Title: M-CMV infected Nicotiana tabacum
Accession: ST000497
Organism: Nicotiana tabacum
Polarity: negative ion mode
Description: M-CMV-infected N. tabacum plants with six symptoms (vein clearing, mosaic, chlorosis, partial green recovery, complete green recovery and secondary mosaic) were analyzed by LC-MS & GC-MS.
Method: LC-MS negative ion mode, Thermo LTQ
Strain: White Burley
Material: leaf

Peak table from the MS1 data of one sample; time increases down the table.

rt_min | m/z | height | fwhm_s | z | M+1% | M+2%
3.69 | 399.5 | 1.7e3 | 4 | - | - | -
3.70 | 312.1 | 3.6e3 | 2 | - | - | -
3.70 | 585.3 | 2.2e3 | 3 | - | - | -
3.70 | 720.4 | 1.9e3 | 2 | 1 | 66 | -
3.70 | 314.2 | 1.7e3 | 4 | - | - | -
3.70 | 852.3 | 1.5e3 | 5 | - | - | -
3.70 | 528.5 | 1.0e3 | 5 | - | - | -
3.70 | 111.2 | 2.7e3 | 7 | - | - | -
3.70 | 420.4 | 1.4e3 | 2 | - | - | -
3.71 | 541.5 | 3.8e3 | 3 | - | - | -
3.71 | 565.1 | 2.3e3 | 4 | - | - | -
3.71 | 667.5 | 1.2e3 | 2 | - | - | -
3.71 | 507.4 | 1.2e3 | 3 | - | - | -
3.71 | 594.6 | 1.1e3 | 5 | - | - | -
3.72 | 510.6 | 2.5e3 | 4 | - | - | -
3.72 | 614.2 | 1.2e3 | 4 | - | - | -
3.72 | 488.4 | 1.1e3 | 6 | - | - | -
3.73 | 435.2 | 8.8e3 | 2 | 1 | 21 | -
3.73 | 509.4 | 4.2e3 | 2 | - | - | -
3.73 | 268.1 | 2.6e3 | 2 | - | - | -
3.73 | 884.4 | 2.6e3 | 3 | 1 | 41 | -
3.73 | 545.3 | 1.3e3 | 6 | - | - | -
3.73 | 252.1 | 1.2e3 | 6 | - | - | -
3.73 | 632.3 | 1.2e3 | 6 | - | - | -
3.73 | 501.1 | 1.1e3 | 8 | - | - | -
3.74 | 425.2 | 2.5e3 | 2 | 1 | 41 | -
3.74 | 285.2 | 1.2e3 | 5 | - | - | -
3.74 | 206.2 | 1.1e3 | 3 | - | - | -
3.74 | 550.6 | 1.0e3 | 4 | 1 | 52 | -
3.75 | 891.2 | 3.3e3 | 1 | 1 | 55 | 27
3.75 | 267.0 | 3.0e3 | 3 | - | - | -
3.75 | 339.3 | 2.8e3 | 2 | - | - | -
3.75 | 647.2 | 2.3e3 | 3 | - | - | -
3.75 | 364.3 | 1.4e3 | 4 | - | - | -
3.75 | 403.4 | 1.2e3 | 6 | - | - | -
3.75 | 625.4 | 3.2e3 | 3 | 1 | 36 | -
3.75 | 290.2 | 2.0e3 | 2 | - | - | -
3.75 | 371.2 | 1.9e3 | 3 | - | - | -
3.75 | 429.4 | 1.5e3 | 2 | - | - | -
3.75 | 682.4 | 1.4e3 | 5 | 1 | 59 | -
3.75 | 400.6 | 1.1e3 | 7 | - | - | -
3.75 | 849.5 | 1.0e3 | 5 | - | - | -
3.76 | 803.4 | 8.4e3 | 2 | 1 | 37 | 16
3.76 | 595.2 | 4.8e3 | 2 | 1 | 32 | -
3.76 | 243.1 | 4.0e3 | 4 | - | - | -
3.76 | 367.2 | 1.4e3 | 4 | - | - | -
3.76 | 657.3 | 1.1e3 | 6 | - | - | -
3.77 | 321.3 | 3.1e3 | 4 | 1 | 27 | -
3.77 | 656.7 | 1.8e3 | 3 | - | - | -
3.77 | 406.3 | 1.2e3 | 5 | - | - | -
3.77 | 337.2 | 1.1e3 | 3 | - | - | -
3.77 | 703.5 | 1.1e3 | 2 | 1 | 70 | -
3.77 | 627.4 | 1.1e3 | 6 | - | - | -
3.77 | 316.3 | 1.1e3 | 4 | - | - | -
3.77 | 352.2 | 9.8e2 | 5 | - | - | -
3.78 | 517.5 | 5.5e3 | 3 | 1 | 45 | -
3.78 | 938.2 | 3.9e3 | 2 | 1 | 68 | -
3.78 | 379.4 | 2.8e3 | 2 | 1 | 33 | -
3.78 | 321.1 | 2.3e3 | 3 | 1 | 36 | -
3.78 | 580.5 | 1.3e3 | 3 | 1 | 54 | -
3.78 | 546.5 | 1.3e3 | 8 | - | - | -
3.79 | 517.2 | 8.0e3 | 3 | 1 | 31 | -
3.79 | 587.4 | 4.5e3 | 2 | 1 | 38 | -
3.79 | 424.3 | 1.9e3 | 2 | - | - | -
3.79 | 293.3 | 1.9e3 | 2 | - | - | -
3.79 | 289.2 | 6.2e3 | 2 | - | - | -
3.79 | 387.2 | 2.2e3 | 7 | - | - | -
3.79 | 487.3 | 1.9e3 | 3 | - | - | -
3.79 | 373.2 | 1.5e3 | 3 | - | - | -
3.79 | 577.4 | 1.3e3 | 5 | - | - | -
3.79 | 499.2 | 1.2e3 | 2 | - | - | -
3.79 | 985.1 | 1.1e3 | 4 | - | - | -
3.79 | 437.3 | 1.1e3 | 3 | - | - | -
3.80 | 852.5 | 1.6e3 | 2 | 1 | 80 | -
3.80 | 444.4 | 1.3e3 | 4 | - | - | -
3.80 | 697.4 | 1.1e3 | 7 | - | - | -
3.81 | 821.2 | 8.0e3 | 2 | 1 | 44 | -
3.81 | 313.3 | 2.5e3 | 2 | - | - | -
3.81 | 453.3 | 1.9e3 | 2 | 1 | 38 | -
3.81 | 563.3 | 1.8e3 | 2 | - | - | -
3.81 | 363.0 | 1.6e3 | 4 | - | - | -
3.81 | 983.4 | 1.5e3 | 4 | - | - | -
3.81 | 456.3 | 1.2e3 | 3 | - | - | -
3.82 | 347.3 | 8.7e3 | 2 | 1 | 17 | -
3.82 | 409.0 | 6.5e3 | 2 | 1 | 36 | 28
3.82 | 388.0 | 5.6e3 | 1 | 1 | 27 | -
3.82 | 360.9 | 4.5e3 | 2 | - | - | -
3.82 | 431.0 | 2.6e3 | 2 | - | - | -
3.82 | 698.4 | 1.6e3 | 3 | - | - | -
3.82 | 673.2 | 1.5e3 | 3 | 1 | 45 | -
3.82 | 841.3 | 1.2e3 | 4 | 1 | 78 | -
3.82 | 475.3 | 1.1e3 | 7 | - | - | -
3.82 | 695.4 | 1.0e3 | 9 | - | - | -
3.82 | 857.4 | 4.6e3 | 3 | 1 | 61 | 17
3.82 | 408.4 | 2.6e3 | 2 | - | - | -
3.82 | 803.3 | 1.9e3 | 2 | - | - | -
3.82 | 307.2 | 1.9e3 | 2 | - | - | -
3.82 | 667.3 | 1.7e3 | 3 | 1 | 54 | -
3.82 | 641.3 | 1.5e3 | 3 | - | - | -
3.82 | 280.4 | 1.2e3 | 2 | - | - | -
